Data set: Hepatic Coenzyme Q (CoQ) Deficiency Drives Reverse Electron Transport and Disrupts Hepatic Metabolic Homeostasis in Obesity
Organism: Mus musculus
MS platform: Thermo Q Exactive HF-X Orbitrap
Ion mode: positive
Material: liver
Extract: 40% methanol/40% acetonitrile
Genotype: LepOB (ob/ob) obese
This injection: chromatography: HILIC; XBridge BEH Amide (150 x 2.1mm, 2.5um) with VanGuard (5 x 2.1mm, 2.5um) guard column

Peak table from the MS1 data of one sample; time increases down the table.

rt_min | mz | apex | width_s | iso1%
7.76 | 304.939 | 2.1e4 | 7 | -
7.76 | 283.084 | 1.9e4 | 7 | -
7.76 | 98.985 | 1.9e4 | 8 | -
7.76 | 501.199 | 1.7e4 | 9 | -
7.76 | 259.061 | 1.7e4 | 11 | -
7.76 | 295.037 | 1.6e4 | 5 | -
7.79 | 430.162 | 7.1e4 | 9 | -
7.79 | 176.993 | 5.2e4 | 8 | -
7.79 | 281.049 | 5.1e4 | 11 | -
7.79 | 386.125 | 4.7e4 | 12 | -
7.79 | 475.083 | 3.6e4 | 5 | -
7.79 | 476.052 | 3.5e4 | 7 | -
7.79 | 453.101 | 3.2e4 | 7 | -
7.79 | 254.010 | 3.2e4 | 7 | -
7.79 | 321.017 | 2.8e4 | 11 | -
7.79 | 400.133 | 2.5e4 | 7 | -
7.79 | 455.039 | 2.2e4 | 7 | -
7.79 | 173.021 | 2.1e4 | 5 | -
7.79 | 282.009 | 2.0e4 | 7 | -
7.79 | 243.134 | 1.9e4 | 7 | -
7.79 | 360.128 | 1.8e4 | 15 | -
7.79 | 302.103 | 1.7e4 | 19 | -
7.81 | 360.150 | 1.0e5 | 18 | 16
7.81 | 381.080 | 8.9e4 | 11 | -
7.81 | 302.160 | 5.7e4 | 9 | -
7.81 | 378.151 | 5.2e4 | 11 | -
7.81 | 239.002 | 4.9e4 | 12 | -
7.81 | 325.113 | 4.6e4 | 23 | -
7.81 | 274.024 | 2.9e4 | 9 | -
7.81 | 402.098 | 1.7e4 | 7 | -
7.81 | 256.017 | 1.7e4 | 9 | -
7.81 | 287.092 | 1.6e4 | 38 | -
7.81 | 232.997 | 1.5e4 | 7 | -
7.83 | 172.061 | 9.9e4 | 12 | -
7.83 | 293.085 | 4.1e4 | 7 | -
7.83 | 234.035 | 2.8e4 | 12 | -
7.83 | 276.961 | 2.6e4 | 11 | -
7.83 | 315.000 | 2.3e4 | 11 | -
7.83 | 407.111 | 2.3e4 | 8 | -
7.83 | 200.975 | 2.2e4 | 9 | -
